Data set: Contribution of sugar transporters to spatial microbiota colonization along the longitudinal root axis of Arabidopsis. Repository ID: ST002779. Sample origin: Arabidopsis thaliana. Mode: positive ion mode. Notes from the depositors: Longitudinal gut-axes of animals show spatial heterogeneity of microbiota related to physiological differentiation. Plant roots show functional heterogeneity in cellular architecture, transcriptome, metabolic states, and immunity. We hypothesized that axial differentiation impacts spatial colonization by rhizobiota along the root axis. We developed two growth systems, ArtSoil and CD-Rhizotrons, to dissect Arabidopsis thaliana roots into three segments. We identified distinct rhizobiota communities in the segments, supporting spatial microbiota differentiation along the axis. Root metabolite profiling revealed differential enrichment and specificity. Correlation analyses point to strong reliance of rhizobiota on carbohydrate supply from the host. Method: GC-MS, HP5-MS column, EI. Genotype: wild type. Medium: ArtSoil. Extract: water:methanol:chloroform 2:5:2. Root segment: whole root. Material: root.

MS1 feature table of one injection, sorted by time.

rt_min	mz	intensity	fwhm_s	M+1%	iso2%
12.38	145.083	4.8e3	2	-	-
12.38	295.097	4.4e3	2	-	-
12.38	458.990	3.9e3	2	32	24
12.38	150.051	3.3e3	2	-	-
12.38	269.991	3.2e3	2	-	-
12.38	207.030	2.4e4	2	24	13
12.38	245.099	1.9e4	2	23	11
12.38	339.033	1.8e4	2	37	-
12.38	398.999	1.8e4	2	41	-
12.38	489.048	1.6e4	2	48	36
12.38	324.991	1.4e4	2	-	-
12.38	577.118	1.2e4	2	-	-
12.38	265.017	1.2e4	2	29	-
12.38	382.969	1.1e4	2	39	-
12.38	133.045	1.0e4	2	-	-
12.38	473.017	9.7e3	2	-	-
12.38	578.118	7.8e3	2	-	-
12.38	191.012	6.7e3	2	20	-
12.38	579.116	5.8e3	2	35	18
12.38	117.023	5.8e3	2	-	-
12.38	231.119	5.4e3	2	26	18
12.38	323.001	5.3e3	2	-	-
12.38	474.017	5.0e3	2	-	-
12.38	325.989	4.8e3	2	-	-
12.38	440.955	4.2e3	2	45	-
12.38	457.986	4.0e3	2	-	-
12.38	189.071	3.7e3	2	-	-
12.38	475.016	3.1e3	2	43	-
12.38	189.019	3.1e3	2	-	-
12.43	217.103	6.8e3	3	-	-
12.51	103.055	6.2e3	6	12	-
12.51	217.104	2.1e4	2	-	-
12.51	307.153	5.6e3	2	29	19
12.52	245.098	1.1e4	2	-	-
12.53	246.103	3.4e3	2	-	-
12.54	189.086	5.8e3	1	-	-
12.54	100.055	9.7e3	2	-	-
12.54	215.099	4.5e3	2	-	-
12.54	142.080	4.4e3	1	-	-
12.54	259.116	3.2e3	2	-	-
12.54	132.081	3.1e4	1	-	-
12.54	188.089	3.0e4	1	-	-
12.54	141.082	2.5e4	2	-	-
12.54	116.050	1.7e4	2	-	-
12.54	74.046	1.6e4	2	-	-
12.54	258.118	1.1e4	1	-	-
12.54	218.100	1.1e4	2	-	-
12.54	131.071	1.1e4	2	-	-
12.54	202.069	9.9e3	1	-	-
12.54	232.131	9.5e3	1	-	-
12.54	159.082	9.5e3	2	-	-
12.54	333.142	4.8e3	2	34	30
12.54	348.164	4.8e3	2	-	-
12.54	233.125	4.5e3	2	-	-
12.54	190.091	4.3e3	2	-	-
12.54	243.095	4.1e3	2	-	-
12.54	128.051	3.6e3	2	-	-
12.54	219.101	3.4e3	3	-	-
12.54	216.091	3.4e3	1	-	-
12.54	114.071	3.3e3	1	-	-
12.55	117.074	1.2e4	1	-	-
12.55	305.136	5.8e3	2	28	-
12.55	246.107	4.3e3	2	-	-
12.55	133.078	4.1e3	1	-	-
12.55	408.194	5.3e3	2	41	20
12.56	307.150	4.5e3	3	31	-
12.56	451.070	1.3e4	2	34	21
12.56	299.066	3.1e3	2	-	-
12.60	197.128	1.2e4	2	16	-
12.60	212.152	5.7e3	2	22	4
12.62	69.068	4.2e3	2	-	-
12.62	174.110	8.2e3	2	19	9
12.65	197.129	1.3e4	2	18	-
12.65	212.152	7.0e3	2	20	-
12.65	155.083	8.5e3	2	-	-
12.70	307.152	1.8e4	2	29	14
12.70	103.055	1.6e4	2	12	9
12.70	189.073	7.9e3	2	22	-
12.70	129.036	5.7e3	2	-	-
12.70	117.036	5.3e3	2	-	-
12.70	277.142	4.7e3	2	27	13
12.70	205.102	3.3e3	2	-	-
12.71	204.096	4.1e3	2	-	-
12.75	142.065	4.6e3	3	-	-
12.75	87.049	4.6e3	2	-	-
12.75	231.103	4.4e3	2	-	-
12.75	157.082	3.0e4	2	-	-
12.75	116.050	2.4e4	2	-	-
12.75	229.115	2.1e4	2	-	-
12.75	74.044	2.1e4	3	-	-
12.75	83.059	2.1e4	3	-	-
12.75	131.072	1.8e4	2	15	-
12.75	90.072	1.7e4	2	-	-
12.75	230.107	9.1e3	2	-	-
12.75	140.053	8.8e3	2	-	-
12.75	145.089	8.8e3	2	-	-
12.75	61.010	7.4e3	3	9	-
12.75	160.076	5.8e3	2	-	-
12.75	115.044	5.4e3	2	-	-
12.75	133.013	4.7e3	4	-	-
12.75	128.084	4.4e3	3	-	-
12.75	172.098	4.2e3	3	-	-
12.75	133.046	4.0e3	4	-	-
12.75	117.048	3.5e3	3	-	-
12.75	185.073	3.2e3	2	-	-
12.75	158.067	1.9e4	3	20	-
12.75	139.066	1.3e4	2	-	-
12.75	275.120	9.5e3	2	30	-
12.75	130.064	8.2e3	6	-	-
12.75	72.038	5.7e3	3	-	-
12.75	128.051	5.0e3	3	-	-
12.75	220.091	5.0e3	2	-	-
12.75	147.171	4.2e3	20	-	-
12.75	186.059	3.4e3	3	-	-
12.75	113.062	3.2e3	2	-	-
12.76	221.084	3.9e3	2	-	-
12.77	224.088	5.8e3	2	27	-
12.77	255.105	3.5e3	2	-	-
12.77	166.066	6.0e3	2	-	-
12.77	181.089	3.7e3	2	-	-
12.77	240.086	3.1e3	2	28	-
12.78	277.193	2.4e4	2	25	7
12.78	292.216	1.0e4	2	26	9
12.78	221.127	5.5e3	2	27	-
12.78	261.160	3.4e3	2	-	-
12.79	129.036	3.1e4	1	-	-
12.79	306.144	1.1e4	1	33	20
12.79	259.112	3.7e3	1	-	-
12.79	231.087	3.4e3	1	-	-
12.79	116.054	3.2e3	2	-	-
12.79	288.116	1.1e4	1	25	-
12.79	217.102	9.6e3	2	-	-
12.79	130.033	7.7e3	1	-	-
12.79	101.040	4.2e3	1	-	-
12.79	218.104	3.3e3	2	-	-
12.79	171.091	3.5e3	2	-	-
12.80	155.043	1.8e4	2	-	-
12.80	275.155	9.6e3	2	23	-
12.80	110.019	6.8e3	2	11	-
12.80	100.020	3.4e3	6	-	-
12.83	97.099	3.1e4	2	9	-
12.83	82.074	3.5e3	2	-	-
12.83	95.083	3.4e3	2	-	-
12.83	179.175	3.2e3	2	-	-
12.83	231.118	7.4e3	2	-	-
12.83	123.114	7.4e3	2	-	-
12.83	69.068	5.9e3	2	-	-
12.83	83.081	5.8e3	2	-	-
12.83	137.129	5.5e3	2	-	-
12.83	81.068	4.2e3	2	-	-
12.83	109.099	3.5e3	2	-	-
12.83	67.053	3.1e3	2	-	-
12.84	277.141	1.0e4	2	29	18
12.84	189.074	9.1e3	2	-	-
12.84	217.085	3.4e3	1	-	-
12.84	160.076	1.1e4	2	-	-
12.84	189.073	9.7e3	2	-	-
12.84	321.130	5.9e3	2	32	-
12.84	299.080	3.7e3	2	23	13
12.86	232.114	5.1e3	2	-	-
12.86	309.129	4.1e3	1	-	-
12.87	174.109	4.0e3	2	-	-
12.88	307.150	4.9e3	2	27	-
12.88	319.150	4.5e3	2	35	-
12.90	245.102	7.0e3	2	-	-
12.91	149.049	2.9e4	2	-	-
12.91	117.034	2.8e4	1	12	-
12.91	129.035	2.6e4	1	-	-
12.91	243.117	2.2e4	1	25	-
12.91	133.012	2.1e4	2	-	-
12.91	133.045	2.0e4	1	-	-
12.91	143.054	1.9e4	1	-	-
12.91	171.080	1.8e4	1	15	-
12.91	103.054	1.7e4	2	12	-
12.91	81.032	1.5e4	1	-	-
12.91	155.050	1.4e4	1	-	-
12.91	103.018	1.2e4	1	-	-
12.91	317.135	1.1e4	1	29	-
12.91	161.060	1.0e4	1	13	36
12.91	69.030	9.8e3	1	-	-
12.91	101.031	9.4e3	2	-	-
12.91	130.065	9.1e3	4	-	-
12.91	116.027	7.5e3	1	-	-
12.91	113.039	7.1e3	1	-	-
12.91	89.039	6.8e3	2	11	-
12.91	183.044	5.3e3	1	-	-
12.91	127.049	5.1e3	2	-	-
12.91	61.010	5.0e3	2	-	-
12.91	116.058	5.0e3	1	-	-
12.91	305.135	4.6e3	1	-	-
12.91	273.094	4.5e3	2	-	-
12.91	72.038	4.3e3	3	-	-
12.91	157.065	4.2e3	2	-	-
12.91	150.049	3.9e3	2	-	-
12.91	215.088	3.9e3	1	-	-
12.91	145.064	3.9e3	2	-	-
12.91	203.086	3.8e3	2	-	-
12.91	231.110	3.6e3	1	-	-
12.91	115.007	3.4e3	1	-	-
12.91	242.110	3.3e3	1	-	-
12.91	111.024	3.3e3	1	-	-
12.91	99.026	3.2e3	2	-	-
12.91	151.036	3.2e3	2	-	-
12.91	259.113	3.1e3	1	-	-
12.91	131.035	1.8e4	2	-	-
12.91	142.077	1.0e4	1	-	-
12.91	332.158	6.1e3	1	-	-
12.91	169.065	5.5e3	1	-	-
12.91	170.072	4.2e3	1	-	-
12.91	127.022	3.9e3	102	-	-
12.92	113.080	5.1e3	4	-	-
12.92	114.088	4.0e3	3	-	-
12.93	100.073	1.9e4	3	-	-
12.93	98.057	3.4e3	4	-	-
12.95	221.080	2.3e4	2	22	13
12.95	207.029	1.1e4	2	-	-
12.95	281.046	8.8e3	2	29	20
12.95	295.097	8.5e3	2	-	-
12.95	341.012	5.1e3	2	38	20
12.95	369.114	4.4e3	2	40	26
12.96	217.103	1.4e4	2	-	-
12.96	218.104	3.9e3	2	-	-
12.97	191.088	9.0e3	1	-	-
12.99	156.081	5.2e3	5	-	-
12.99	197.129	2.3e4	2	16	-
12.99	212.152	1.0e4	6	19	-
12.99	155.082	1.0e4	6	-	-
12.99	141.067	3.7e3	2	-	-
13.00	153.067	4.1e3	6	-	-
13.00	169.098	3.3e3	2	-	-
13.05	131.081	3.1e3	1	-	-
13.07	117.069	9.5e3	2	-	-
13.09	129.068	1.1e4	2	-	-
13.09	117.034	6.7e3	2	-	-
13.10	299.066	3.7e3	2	32	-
13.13	74.014	2.6e4	2	-	-
13.13	153.043	2.2e4	2	-	-
13.13	160.073	1.6e4	2	-	-
13.13	78.035	1.6e4	2	-	-
13.13	90.041	9.5e3	2	-	-
13.13	99.019	8.2e3	2	-	-
13.13	93.039	5.1e3	2	-	-
13.13	175.055	3.9e3	2	-	-
13.13	98.014	3.7e3	2	-	-
13.13	100.028	2.9e4	2	-	-
13.13	277.142	2.8e4	2	27	17
13.13	185.068	2.0e4	2	-	-
13.13	63.022	1.9e4	2	-	-
13.13	203.089	1.6e4	2	-	-
13.13	133.011	1.5e4	1	-	-
13.13	143.056	1.3e4	2	-	-
13.13	142.052	1.3e4	2	-	-
13.13	144.044	1.2e4	2	-	-
13.13	62.014	1.2e4	2	-	-
13.13	114.037	1.0e4	2	-	-
13.13	159.065	1.0e4	2	-	-
13.13	104.053	9.4e3	2	-	-
13.13	115.042	9.3e3	2	-	-
13.13	207.101	9.3e3	2	-	-
13.13	88.025	9.2e3	2	-	-
13.13	145.051	8.5e3	2	-	-
13.13	158.064	8.2e3	2	-	-
13.13	140.047	8.0e3	2	-	-
13.13	126.030	8.0e3	2	-	-
13.13	87.021	8.0e3	2	-	-
13.13	113.038	7.6e3	2	-	-
13.13	306.144	7.5e3	2	-	-
13.13	61.008	7.2e3	2	-	-
13.13	291.122	6.9e3	2	-	-
13.13	64.021	6.2e3	2	-	-
13.13	119.057	5.3e3	1	-	-
13.13	150.050	5.1e3	2	-	-
13.13	170.063	4.7e3	1	-	-
13.13	65.036	4.5e3	2	-	-
13.13	161.078	4.2e3	2	19	-
13.13	81.032	4.0e3	2	-	-
13.13	132.044	3.2e3	1	-	-
13.13	151.038	3.1e3	2	-	-
13.13	191.087	2.6e4	2	20	9
13.13	243.119	2.5e4	2	24	13
13.13	133.040	2.3e4	2	-	-
13.13	131.033	2.1e4	2	-	-
13.13	206.104	2.0e4	2	-	-
13.13	317.137	1.4e4	2	33	-
13.13	229.103	1.0e4	2	-	-
13.13	221.082	9.6e3	2	26	16
13.13	422.208	9.2e3	2	44	26
13.13	207.030	4.8e3	3	23	17
13.13	395.185	4.5e3	2	35	31
13.13	305.137	4.3e3	2	-	-
13.13	72.038	3.9e3	3	-	-
13.13	83.051	3.5e3	1	-	-
13.13	105.050	3.3e3	2	-	-
13.13	230.105	3.2e3	2	-	-
13.13	163.057	3.1e3	1	-	-
13.14	175.058	3.4e3	3	-	-
13.15	175.110	5.0e3	2	-	-
13.15	174.110	2.6e4	2	-	-
13.19	221.081	1.0e4	2	22	14
13.19	651.136	7.4e3	2	67	49
13.19	400.978	6.2e3	2	35	28
13.19	474.996	5.3e3	2	48	38
13.19	341.014	3.5e3	2	30	30
13.22	217.102	4.7e3	3	25	-
13.23	392.166	6.7e3	2	36	19
13.23	89.039	5.4e3	3	-	-
13.23	302.118	5.0e3	2	-	-
13.25	295.077	7.2e3	2	-	-
13.27	305.135	4.7e3	2	-	-
13.29	319.147	3.2e3	2	29	20
13.29	217.069	2.2e4	2	20	-
13.29	205.103	1.2e4	2	-	-
13.29	117.035	7.5e3	2	-	-
13.29	394.176	7.3e3	2	36	22
13.29	189.073	4.5e3	2	-	-
13.30	333.132	3.9e3	2	-	-
13.30	204.095	3.3e3	4	-	-
13.30	117.069	9.6e3	2	-	-
13.30	116.062	4.8e3	2	-	-
13.36	349.161	6.4e3	3	33	18
13.36	259.112	6.9e3	3	26	-
13.36	69.028	4.8e3	3	-	-
13.36	159.080	3.6e3	3	-	-
13.38	341.122	1.6e4	1	32	13
13.38	188.090	1.0e4	2	-	-
13.38	100.019	9.2e3	2	-	-
13.38	99.035	6.8e3	2	-	-
13.38	84.027	4.5e3	1	-	-
13.38	190.084	4.0e3	1	-	-
13.38	127.026	3.7e3	12	-	-
13.38	100.056	2.7e4	2	-	-
13.38	186.096	1.4e4	2	-	-
13.38	198.049	3.1e3	2	-	-
13.39	157.064	9.9e3	2	-	-
13.39	231.100	3.4e3	1	-	-
13.39	307.152	1.8e4	2	30	13
13.39	103.055	1.8e4	2	12	5
13.39	129.034	8.8e3	1	-	-
13.39	393.169	8.3e3	2	-	-
13.39	191.087	7.6e3	2	19	13
13.39	143.050	7.6e3	2	13	16
13.39	511.213	6.6e3	2	46	26
13.39	102.047	3.5e3	2	-	-
13.39	205.103	2.4e4	2	21	-
13.39	129.069	1.5e4	4	-	-
13.39	394.176	1.4e4	2	-	-
13.39	319.149	1.4e4	2	29	14
13.39	305.134	7.5e3	2	-	-
13.39	395.177	6.1e3	2	-	-
13.39	277.142	5.3e3	2	31	16
13.39	421.164	4.7e3	2	41	22
13.39	347.146	4.1e3	2	37	-
13.39	306.139	4.0e3	2	-	-
13.39	257.097	3.7e3	2	-	-
13.39	331.116	3.2e3	2	-	-
13.40	117.035	1.3e4	2	14	11
13.40	133.045	8.2e3	3	-	-
13.40	266.077	6.7e3	2	20	11
13.40	204.095	3.2e3	2	-	-
13.40	133.012	7.8e3	3	-	-
13.41	370.114	1.2e4	2	31	16
13.41	210.998	9.4e3	2	16	12
13.41	101.040	7.3e3	2	-	-
13.41	315.097	2.2e4	2	24	15
13.41	445.140	1.7e4	2	35	22
13.41	341.076	7.5e3	1	-	-
13.41	387.136	7.3e3	1	41	-
13.41	314.089	5.4e3	2	-	-
13.41	373.087	5.3e3	2	-	-
13.41	241.043	5.0e3	1	-	-
13.41	256.067	4.4e3	2	-	-
13.41	328.104	4.1e3	2	-	-
13.41	389.124	4.0e3	2	32	19
13.41	225.048	3.2e3	1	-	-
13.43	302.124	1.0e4	2	-	-
13.43	229.115	2.1e4	1	-	-
13.43	139.066	1.9e4	2	-	-
13.43	128.085	1.4e4	1	-	-
13.43	392.167	1.1e4	2	-	-
13.43	188.089	7.0e3	1	-	-
13.43	112.056	4.7e3	1	-	-
13.43	276.105	3.7e3	2	-	-
13.43	126.070	3.1e3	2	-	-
13.43	347.156	2.4e4	1	29	16
13.43	173.107	1.9e4	2	-	-
13.43	131.071	1.8e4	1	-	-
13.43	116.051	1.5e4	2	-	-
13.43	130.065	1.4e4	2	-	-
13.43	230.106	1.1e4	3	-	-
13.43	145.089	9.9e3	1	-	-
13.43	204.107	9.7e3	1	-	-
13.43	114.071	8.9e3	1	-	-
13.43	100.057	8.8e3	2	-	-
13.43	83.058	8.7e3	2	-	-
13.43	84.043	8.3e3	2	-	-
13.43	142.065	8.2e3	1	-	-
13.43	362.181	8.0e3	1	-	-
13.43	301.152	7.8e3	2	-	-
13.43	273.138	6.4e3	1	-	-
13.43	247.143	5.7e3	1	-	-
